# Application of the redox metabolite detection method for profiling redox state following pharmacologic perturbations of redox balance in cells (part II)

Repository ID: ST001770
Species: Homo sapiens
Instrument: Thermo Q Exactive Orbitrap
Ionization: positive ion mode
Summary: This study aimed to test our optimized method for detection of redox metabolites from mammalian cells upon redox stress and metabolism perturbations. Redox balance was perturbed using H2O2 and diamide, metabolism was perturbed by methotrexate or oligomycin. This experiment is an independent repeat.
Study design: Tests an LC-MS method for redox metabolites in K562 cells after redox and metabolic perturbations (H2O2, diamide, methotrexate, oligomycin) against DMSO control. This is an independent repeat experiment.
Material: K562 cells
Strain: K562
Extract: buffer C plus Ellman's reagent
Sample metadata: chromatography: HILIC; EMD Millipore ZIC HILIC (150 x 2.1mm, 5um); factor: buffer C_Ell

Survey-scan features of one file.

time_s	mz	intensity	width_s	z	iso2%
100	464.372	5.6e6	11	1	-
100	792.587	5.4e6	13	1	-
100	794.602	4.9e6	15	1	28
100	716.556	4.7e6	19	1	-
100	87.398	4.0e6	9	-	-
100	610.182	3.7e6	11	-	-
100	770.602	3.7e6	19	1	-
100	724.525	2.9e6	19	1	24
100	84.285	2.7e6	15	-	-
100	766.534	2.7e6	15	1	-
100	720.550	2.4e6	19	1	-
100	792.550	2.1e6	15	1	-
100	716.520	2.1e6	19	1	-
100	804.551	1.9e6	11	1	-
100	820.618	1.9e6	13	1	30
100	818.603	1.8e6	11	1	-
100	790.570	1.8e6	11	1	-
100	764.520	1.6e6	13	1	-
100	856.582	1.6e6	13	1	-
100	536.164	1.5e6	11	1	-
100	778.536	1.5e6	11	1	-
100	754.535	1.5e6	15	1	-
100	854.566	1.4e6	13	1	-
100	722.507	1.4e6	13	1	-
100	798.597	1.3e6	13	1	-
100	794.564	1.3e6	13	1	-
100	830.566	1.2e6	9	1	-
100	758.219	1.2e6	11	-	-
100	862.628	1.2e6	17	1	-
100	759.219	1.1e6	9	-	-
100	742.535	1.1e6	13	1	-
100	860.613	1.1e6	13	1	-
100	764.556	9.7e5	11	-	-
102	760.582	3.5e8	19	1	12
102	786.598	1.5e8	19	1	23
102	732.552	1.4e8	17	1	18
102	758.567	8.5e7	17	1	-
102	706.536	4.0e7	19	1	10
102	784.582	2.5e7	15	1	-
102	782.566	2.4e7	13	1	-
102	746.603	2.3e7	21	1	11
102	718.572	1.3e7	19	1	-
102	744.588	1.2e7	21	1	-
102	84.508	1.2e7	17	-	-
102	704.521	1.1e7	15	1	-
102	730.536	1.1e7	13	1	-
102	746.567	1.0e7	19	1	12
102	84.507	9.8e6	11	-	-
102	814.629	8.3e6	21	1	20
102	678.504	7.0e6	15	1	11
102	812.613	6.5e6	19	1	-
102	772.582	6.0e6	19	1	-
102	772.618	5.4e6	21	1	30
102	744.551	5.3e6	21	1	-
102	84.620	5.1e6	15	-	-
102	756.551	5.1e6	13	1	-
102	768.586	5.0e6	17	1	-
102	81.394	4.9e6	17	-	-
102	692.556	4.5e6	17	1	11
102	84.619	4.3e6	17	-	-
102	774.596	4.3e6	19	1	-
102	718.536	4.1e6	19	1	-
102	81.393	3.8e6	17	-	-
102	766.571	3.7e6	13	1	-
102	690.540	2.9e6	19	1	-
102	776.579	2.9e6	11	1	-
102	184.073	2.5e6	21	-	-
102	742.572	2.4e6	15	1	-
102	84.283	2.1e6	17	-	-
102	81.506	2.0e6	17	-	-
102	81.504	1.5e6	17	-	-
102	768.549	1.4e6	28	1	-
102	840.643	1.2e6	19	-	-
102	78.503	1.2e6	19	-	-
102	84.732	1.1e6	19	-	-
102	78.502	9.7e5	19	-	-
104	703.572	2.6e7	26	-	-
104	393.285	1.8e7	13	1	3
104	449.347	1.2e7	17	1	-
104	701.556	8.2e6	17	1	-
104	376.258	5.7e6	13	1	-
104	421.316	5.6e6	13	1	-
104	720.586	5.2e6	26	1	-
104	705.581	3.3e6	23	-	-
104	675.541	1.9e6	17	1	-
104	87.509	1.6e6	17	-	-
104	800.613	1.2e6	21	1	-
104	731.604	1.2e6	36	-	-
104	729.589	1.1e6	17	-	-
104	842.658	1.1e6	19	1	-
107	87.398	3.7e6	15	-	-
107	470.067	3.1e6	11	-	-
107	811.664	1.5e6	38	-	-
109	442.036	1.2e7	11	1	7
109	428.021	3.9e6	11	1	-
109	304.174	2.0e6	13	-	-
109	585.269	1.3e6	11	1	-
109	332.206	1.1e6	11	-	-
109	474.008	1.0e6	11	-	-
111	704.576	1.1e7	26	-	-
